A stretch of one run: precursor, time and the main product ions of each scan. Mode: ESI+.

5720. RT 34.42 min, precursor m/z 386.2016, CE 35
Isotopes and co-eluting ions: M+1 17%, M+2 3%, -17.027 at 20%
WEAK (≤ 10 %): [114.1112 / 139.1432 / 164.8755 / 208.0334 / 218.8631 / 227.9438 / 238.0322 / 259.8214 / 271.2404 / 284.2303 / 290.7893 / 298.1246 / 299.1833 / 302.2025 / 327.2598 / 329.1867 / 336.2795 / 341.4221 / 349.0851 / 349.7054 / 370.1803 / 375.1783]
STRONG (> 10 %): [203.0917 / 207.0813 / 225.0111 / 243.2224 / 259.1993 / 295.1871 / 296.2858 / 301.3734 / 325.2055 / 343.3088 / 351.2986 / 357.2159 / 359.1272 / 369.1896]

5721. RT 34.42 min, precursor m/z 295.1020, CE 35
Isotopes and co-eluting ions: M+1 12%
WEAK (≤ 10 %): [84.9202 / 126.9665 / 147.0069 / 161.0469 / 163.0024 / 169.0918 / 177.0960 / 180.9634 / 192.9200 / 203.1686 / 205.9170 / 211.0056 / 217.1083 / 222.9779 / 229.0917 / 235.1257 / 237.1686 / 247.2276 / 250.2477 / 252.9073 / 257.7558 / 265.1669 / 266.3001 / 278.0725]
STRONG (> 10 %): [96.8872 / 114.8716 / 133.0649 / 145.0136 / 150.0527 / 174.9874 / 204.8776 / 241.1121 / 249.1048 / 259.0022 / 277.0342]

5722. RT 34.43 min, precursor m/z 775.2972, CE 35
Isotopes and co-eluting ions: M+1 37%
STRONG (> 10 %): [243.2678 / 264.9901 / 297.9751 / 309.2778 / 329.2111 / 339.1100 / 347.3823 / 363.2882 / 389.2002 / 407.4201 / 418.1205 / 450.4152 / 451.3862 / 501.4986 / 539.3734 / 624.9931 / 629.3748 / 638.4774 / 642.2992 / 644.3433 / 645.5865 / 668.3838 / 686.3757 / 721.2764 / 757.2040 / 762.8903]

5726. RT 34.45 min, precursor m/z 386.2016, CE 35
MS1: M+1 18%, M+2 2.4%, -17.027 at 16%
WEAK (≤ 10 %): [114.9601 / 132.9616 / 150.0440 / 162.8731 / 206.9293 / 236.1597 / 241.0183 / 254.2082 / 257.9231 / 276.9256 / 367.0012 / 367.9581]
STRONG (> 10 %): [236.9832 / 258.8506 / 294.2442 / 295.0303 / 368.6914]

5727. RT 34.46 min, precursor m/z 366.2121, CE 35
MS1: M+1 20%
WEAK (≤ 10 %): [150.9737 / 159.0374 / 191.0044 / 204.1028 / 293.9706 / 306.1450 / 330.4070 / 347.3235]
STRONG (> 10 %): [123.0860 / 133.0754 / 168.9655 / 294.9005 / 313.1857 / 331.0333 / 348.2484]

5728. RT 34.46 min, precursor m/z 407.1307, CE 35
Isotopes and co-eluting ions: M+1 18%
WEAK (≤ 10 %): [126.8757 / 187.0837 / 193.9488 / 199.0184 / 227.0334 / 260.2455 / 267.2157 / 287.9457 / 292.8499 / 311.3221 / 319.0089 / 323.0712 / 326.7062 / 329.1940 / 333.0668 / 339.0435 / 341.2241 / 346.7936 / 348.1837 / 351.0550 / 353.3092 / 359.2103 / 363.4136 / 377.2806 / 390.2290 / 398.3106]
STRONG (> 10 %): [275.1365 / 302.1600 / 340.3447 / 360.9626 / 362.1395 / 370.0342 / 371.1980 / 388.1380 / 389.2716 / 397.7007]

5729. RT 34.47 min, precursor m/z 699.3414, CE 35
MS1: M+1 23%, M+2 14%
WEAK (≤ 10 %): [202.0812 / 385.3901 / 588.1835]
STRONG (> 10 %): [244.1287 / 312.1375 / 338.4115 / 349.3018 / 357.3944 / 373.1617 / 374.6527 / 391.2189 / 434.2252 / 453.5531 / 456.0568 / 467.9685 / 480.3170 / 501.5974 / 523.3652 / 529.9622 / 538.1420 / 546.2700 / 549.4780 / 570.3735 / 578.2133 / 600.5760 / 631.5251 / 641.4650 / 648.5450 / 663.8828 / 667.5810 / 681.4641 / 682.6083 / 684.2807 / 687.9330 / 690.1086 / 690.9289]

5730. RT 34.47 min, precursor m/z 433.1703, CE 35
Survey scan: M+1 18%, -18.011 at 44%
WEAK (≤ 10 %): [144.9845 / 212.9787 / 249.0599 / 284.9496 / 300.8237 / 308.2295 / 329.9416 / 359.2919 / 369.3497 / 371.3045 / 373.1856 / 374.1424 / 385.4077 / 396.2483]
STRONG (> 10 %): [127.0104 / 139.1270 / 149.1434 / 157.0559 / 167.0140 / 173.0162 / 184.9651 / 230.8525 / 259.0980 / 270.2475 / 271.0436 / 276.8296 / 302.1865 / 304.1206 / 314.1050 / 315.1548 / 358.2567 / 387.2528 / 389.2374 / 397.1444 / 414.2317 / 415.1622]

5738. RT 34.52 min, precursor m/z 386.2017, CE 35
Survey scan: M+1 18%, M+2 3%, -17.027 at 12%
WEAK (≤ 10 %): [132.9676 / 145.0499 / 150.0444 / 162.9189 / 223.0632 / 224.1590 / 236.1479 / 240.9415 / 254.2417 / 276.9114]
STRONG (> 10 %): [114.9857 / 236.8809 / 258.0796 / 258.9380 / 294.2951 / 294.9884 / 368.0474 / 368.8510]

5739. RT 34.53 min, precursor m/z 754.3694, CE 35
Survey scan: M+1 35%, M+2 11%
WEAK (≤ 10 %): [307.9957 / 328.0640 / 342.3207 / 394.0139 / 427.3292 / 516.1918 / 533.5712 / 543.2075 / 561.4068 / 572.3716 / 573.1603 / 574.3644 / 586.4567 / 592.4406 / 593.9863 / 611.3129 / 652.8716 / 672.3067 / 674.4576 / 690.3633 / 710.3525 / 713.1763 / 716.3222 / 717.6619 / 737.3376]
STRONG (> 10 %): [604.2225 / 639.4120 / 721.1061 / 731.8215 / 736.2573]

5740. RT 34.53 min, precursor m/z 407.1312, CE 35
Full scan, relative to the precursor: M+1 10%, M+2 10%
WEAK (≤ 10 %): [188.9619 / 193.1493 / 198.9680 / 220.8251 / 227.0980 / 228.0760 / 233.1806 / 253.1230 / 273.2051 / 289.2175 / 291.7637 / 303.0974 / 310.2364 / 314.2442 / 317.2148 / 319.1821 / 340.1509 / 346.6946 / 354.9028 / 365.8484 / 371.2993 / 375.0933 / 376.2514 / 376.9563 / 379.1222 / 397.2071]
STRONG (> 10 %): [245.1928 / 275.1797 / 301.9987 / 320.7946 / 325.1102 / 361.1940 / 362.2228 / 363.2426 / 370.3269 / 389.0780]

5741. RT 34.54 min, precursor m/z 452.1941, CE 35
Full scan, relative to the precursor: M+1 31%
WEAK (≤ 10 %): [132.9954 / 160.0314 / 177.9836 / 290.0707]
STRONG (> 10 %): [254.0858 / 272.0872 / 434.0390]

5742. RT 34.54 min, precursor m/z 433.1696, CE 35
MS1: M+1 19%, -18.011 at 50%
WEAK (≤ 10 %): [126.9984 / 259.0610 / 285.9779 / 299.2532 / 309.1865 / 315.1600 / 322.3443 / 330.3220 / 347.1221 / 371.2339 / 373.0880 / 378.2914 / 379.2497 / 391.0323 / 396.2076 / 424.2971]
STRONG (> 10 %): [138.9926 / 157.0890 / 167.0551 / 172.8876 / 185.0281 / 230.9753 / 270.1872 / 271.0957 / 276.8779 / 301.1394 / 302.1305 / 304.1238 / 308.0097 / 314.3555 / 358.1520 / 387.0767 / 389.2740 / 397.1873 / 414.2548 / 415.1124]

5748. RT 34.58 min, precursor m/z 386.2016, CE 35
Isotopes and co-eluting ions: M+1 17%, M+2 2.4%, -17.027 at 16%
WEAK (≤ 10 %): [114.9649 / 132.9530 / 144.9684 / 150.0887 / 162.9816 / 206.1780 / 223.0612 / 224.1474 / 240.9810 / 254.0519 / 258.1565 / 268.1781 / 277.0355 / 340.2689 / 366.6825 / 377.2484]
STRONG (> 10 %): [206.8254 / 236.7856 / 258.8522 / 294.1801 / 295.0169 / 367.9574 / 368.7403]

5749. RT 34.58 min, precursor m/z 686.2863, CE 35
WEAK (≤ 10 %): [259.2443 / 286.1506 / 378.1804 / 398.9504 / 420.2413 / 627.2081 / 628.4752 / 669.1077 / 677.3236]
STRONG (> 10 %): [341.2997 / 344.1749 / 413.3863 / 418.2762 / 430.9330 / 506.1944 / 509.6618 / 512.0871 / 524.1818 / 525.3019 / 527.3558 / 531.3978 / 538.0980 / 548.1326 / 560.0743 / 569.5425 / 587.2218 / 587.9344 / 594.1563 / 597.3680 / 610.8723 / 618.6642 / 650.1940 / 654.2979 / 667.4263 / 668.5038 / 674.2668]

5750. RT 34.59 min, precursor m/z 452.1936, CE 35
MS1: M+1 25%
WEAK (≤ 10 %): [133.0858 / 160.0416 / 290.0590]
STRONG (> 10 %): [178.0316 / 254.0939 / 272.0926 / 434.1173]

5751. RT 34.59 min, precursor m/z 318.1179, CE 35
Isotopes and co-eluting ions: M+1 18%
WEAK (≤ 10 %): [110.0594 / 138.0361 / 180.0244 / 251.9205 / 272.3283 / 290.1321 / 299.3742]
STRONG (> 10 %): [139.0516 / 156.1044]

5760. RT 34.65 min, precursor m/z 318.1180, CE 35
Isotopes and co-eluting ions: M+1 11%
WEAK (≤ 10 %): [138.0263 / 290.1879 / 299.1498]
STRONG (> 10 %): [139.0236 / 156.0488]

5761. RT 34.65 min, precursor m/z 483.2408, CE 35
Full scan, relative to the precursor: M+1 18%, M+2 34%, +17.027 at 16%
WEAK (≤ 10 %): [321.2015 / 362.2411 / 399.2943 / 429.1610 / 439.1314 / 447.0469 / 464.2423]
STRONG (> 10 %): [465.2578]

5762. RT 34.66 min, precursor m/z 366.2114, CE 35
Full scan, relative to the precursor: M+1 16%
WEAK (≤ 10 %): [105.0857 / 123.1114 / 126.9588 / 151.0492 / 159.0559 / 186.8945 / 190.9494 / 204.2301 / 204.9754 / 294.1569 / 295.0867 / 314.6825 / 328.9387 / 329.8086 / 347.3604]
STRONG (> 10 %): [133.0211 / 169.0162 / 313.1509 / 330.8605 / 348.3048]

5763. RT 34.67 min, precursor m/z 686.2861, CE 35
STRONG (> 10 %): [209.1194 / 281.1202 / 312.9407 / 339.0080 / 362.3282 / 385.3760 / 395.3656 / 399.1876 / 431.1892 / 442.3604 / 510.0375 / 523.3953 / 524.7278 / 527.2083 / 531.2263 / 543.6028 / 547.7481 / 551.2315 / 557.0801 / 571.4649 / 580.4099 / 594.4581 / 607.6747 / 608.9714 / 622.5867 / 625.7679 / 627.1517 / 628.5084 / 638.4035 / 641.3420 / 642.4134 / 650.2527 / 651.3752 / 656.8407 / 668.1470 / 668.7893]

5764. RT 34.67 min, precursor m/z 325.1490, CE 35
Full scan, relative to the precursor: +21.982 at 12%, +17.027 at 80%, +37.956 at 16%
WEAK (≤ 10 %): [163.0351 / 212.1792 / 261.1282 / 277.0517 / 308.1527]
STRONG (> 10 %): [268.1598 / 269.1771 / 306.9789]

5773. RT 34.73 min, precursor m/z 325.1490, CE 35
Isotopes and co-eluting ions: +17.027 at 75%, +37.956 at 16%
WEAK (≤ 10 %): [162.9629 / 212.1199 / 277.1201 / 308.1778]
STRONG (> 10 %): [268.1945 / 269.1836 / 306.9793]

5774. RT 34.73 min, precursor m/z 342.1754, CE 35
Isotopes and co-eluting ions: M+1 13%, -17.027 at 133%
WEAK (≤ 10 %): [126.9729 / 135.0215 / 207.0486 / 208.1145 / 283.2808]
STRONG (> 10 %): [116.9828 / 162.9895 / 179.0087 / 180.0124 / 297.0753 / 323.2509]

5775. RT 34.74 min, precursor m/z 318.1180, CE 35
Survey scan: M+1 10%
WEAK (≤ 10 %): [137.9890 / 272.0941 / 290.1149 / 300.9814]
STRONG (> 10 %): [138.9829 / 156.0127 / 300.2321]

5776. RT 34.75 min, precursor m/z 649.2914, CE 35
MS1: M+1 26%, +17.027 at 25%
STRONG (> 10 %): [279.0974 / 310.0515 / 317.2745 / 349.1857 / 363.0327 / 401.6551 / 413.2024 / 429.3594 / 439.3638 / 445.7839 / 464.8195 / 472.7087 / 473.4844 / 487.3168 / 494.2942 / 499.3804 / 506.0274 / 511.1887 / 512.2823 / 542.2391 / 543.4335 / 544.8173 / 561.5690 / 582.8546 / 586.5678 / 587.6067 / 602.2982 / 604.8167 / 605.5689 / 612.7789 / 617.3802 / 630.1783 / 631.4164 / 637.4099 / 639.8124 / 641.9079]

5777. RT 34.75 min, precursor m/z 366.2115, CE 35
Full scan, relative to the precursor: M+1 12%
WEAK (≤ 10 %): [123.0709 / 127.0922 / 151.1162 / 158.9530 / 186.9583 / 190.9048 / 204.1327 / 205.0451 / 220.0454 / 276.3391 / 294.2698 / 295.0926 / 314.7595 / 320.1647 / 329.0641 / 336.1985 / 347.2474]
STRONG (> 10 %): [133.0430 / 168.9116 / 312.3523 / 313.1703 / 330.3186 / 331.0874 / 348.2835]

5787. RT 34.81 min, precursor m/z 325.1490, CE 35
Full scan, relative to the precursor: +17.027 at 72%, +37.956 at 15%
WEAK (≤ 10 %): [162.9819 / 212.0526 / 308.1678]
STRONG (> 10 %): [268.1636 / 269.1854 / 307.0442]

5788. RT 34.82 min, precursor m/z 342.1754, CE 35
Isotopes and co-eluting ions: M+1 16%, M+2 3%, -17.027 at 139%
WEAK (≤ 10 %): [117.0044]
STRONG (> 10 %): [162.8307 / 178.9899 / 180.0762 / 323.3037 / 324.6733]

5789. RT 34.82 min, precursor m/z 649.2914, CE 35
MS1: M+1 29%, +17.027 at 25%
WEAK (≤ 10 %): [296.7633 / 301.3159 / 314.1224 / 488.2332 / 493.1720 / 494.5568 / 504.8567 / 507.8788 / 519.3022 / 560.4986 / 569.3403 / 577.4660 / 613.4363]
STRONG (> 10 %): [325.0121 / 363.2886 / 408.4466 / 441.4118 / 469.3984 / 472.1995 / 473.3912 / 485.3522 / 486.3373 / 487.1013 / 517.4564 / 525.4684 / 538.4428 / 543.1009 / 554.6434 / 570.5933 / 581.3653 / 596.9402 / 605.3267 / 620.7731 / 628.4134 / 630.3241 / 631.3409]

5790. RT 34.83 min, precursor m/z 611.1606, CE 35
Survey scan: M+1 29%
WEAK (≤ 10 %): [497.1117 / 515.2943 / 539.2958 / 557.2809]
STRONG (> 10 %): [473.2152 / 491.2290 / 527.1444 / 545.2644 / 575.1749 / 593.1649]

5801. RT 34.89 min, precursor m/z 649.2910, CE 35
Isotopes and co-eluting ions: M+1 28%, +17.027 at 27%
STRONG (> 10 %): [247.0130 / 279.2336 / 319.2523 / 349.0972 / 363.1027 / 381.4589 / 397.2369 / 406.9994 / 448.2258 / 467.5231 / 468.5369 / 469.2350 / 471.2382 / 473.2584 / 486.2934 / 487.2439 / 505.7614 / 506.3871 / 511.3057 / 516.8047 / 517.4655 / 525.7063 / 543.1013 / 570.8192 / 573.4431 / 578.1378 / 587.6877 / 589.2523 / 593.8621 / 599.3362 / 601.1310 / 616.2441 / 625.3540 / 630.1984 / 631.2158 / 632.6129]

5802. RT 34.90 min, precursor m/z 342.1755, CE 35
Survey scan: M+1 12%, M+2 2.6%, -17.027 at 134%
WEAK (≤ 10 %): [116.9587 / 127.0758]
STRONG (> 10 %): [162.9249 / 178.9958 / 180.0036 / 323.3130 / 324.6835]

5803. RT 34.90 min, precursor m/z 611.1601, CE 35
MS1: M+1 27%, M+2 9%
WEAK (≤ 10 %): [497.1901 / 515.3246 / 539.2829 / 557.1675]
STRONG (> 10 %): [473.1647 / 491.2604 / 527.2186 / 545.1791 / 575.1521 / 593.1945]

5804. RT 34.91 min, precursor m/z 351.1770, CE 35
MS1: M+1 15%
WEAK (≤ 10 %): [333.1627]
STRONG (> 10 %): [248.1309 / 266.0724]

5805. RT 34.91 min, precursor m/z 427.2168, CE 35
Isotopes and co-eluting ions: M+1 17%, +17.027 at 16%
WEAK (≤ 10 %): [149.1500 / 173.0476 / 179.0733 / 229.1511 / 251.9885 / 268.9572 / 273.0540 / 287.3564 / 289.2566 / 305.2830 / 323.0986 / 354.8068 / 362.9289 / 365.1747 / 390.0317 / 392.1242 / 398.6914 / 410.1672]
STRONG (> 10 %): [132.9260 / 220.7599 / 246.7633 / 264.2541 / 265.0591 / 270.2803 / 288.2928 / 294.1464 / 294.9905 / 307.0735 / 335.0594 / 381.1010 / 382.3436 / 383.3354 / 391.2591 / 408.3116 / 409.1744 / 418.0674]

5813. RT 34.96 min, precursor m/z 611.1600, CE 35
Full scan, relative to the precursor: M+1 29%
WEAK (≤ 10 %): [497.2612 / 515.2046 / 539.2533 / 557.2262]
STRONG (> 10 %): [473.1616 / 491.2994 / 527.2323 / 545.2239 / 575.1576 / 593.1959]

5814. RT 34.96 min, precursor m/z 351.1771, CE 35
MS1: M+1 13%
WEAK (≤ 10 %): [214.1671 / 333.1489]
STRONG (> 10 %): [248.1244 / 266.0526]

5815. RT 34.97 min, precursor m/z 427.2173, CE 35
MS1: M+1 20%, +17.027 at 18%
WEAK (≤ 10 %): [173.0718 / 179.1889 / 233.1239 / 271.1393 / 287.0842 / 297.9070 / 299.2296 / 300.1336 / 301.2320 / 307.2306 / 365.1469 / 366.2055 / 372.2370 / 396.8400 / 405.6617 / 418.1256]
STRONG (> 10 %): [132.8495 / 264.0475 / 265.0468 / 270.2487 / 288.2987 / 291.3519 / 294.1329 / 294.8903 / 305.2721 / 306.2400 / 334.8680 / 379.3053 / 380.9055 / 382.2672 / 383.3332 / 391.0464 / 392.1451 / 408.2809 / 409.1853 / 417.3811]

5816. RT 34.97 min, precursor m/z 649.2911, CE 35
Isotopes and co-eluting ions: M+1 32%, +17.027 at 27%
STRONG (> 10 %): [227.1125 / 252.2506 / 277.2299 / 341.1779 / 364.3593 / 366.1281 / 379.8517 / 387.2761 / 389.4618 / 402.4577 / 410.3310 / 444.2712 / 473.1851 / 475.2812 / 486.3524 / 488.2059 / 492.5062 / 496.4829 / 499.1364 / 512.2995 / 528.4758 / 530.3557 / 544.2407 / 547.5916 / 553.3434 / 566.3489 / 586.2552 / 596.5508 / 603.6317 / 606.3320 / 614.4026 / 618.0931 / 631.0851 / 632.4839 / 633.3653 / 638.4833]

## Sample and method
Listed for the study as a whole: Petroselinum crispum, blank sample
Mass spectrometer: LTQ-FT (Thermo Fisher Scientific)
Run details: tissue: shoot; cultivar: Paramount; organism: Petroselinum crispum
Study: LC-MS analysis of parsley
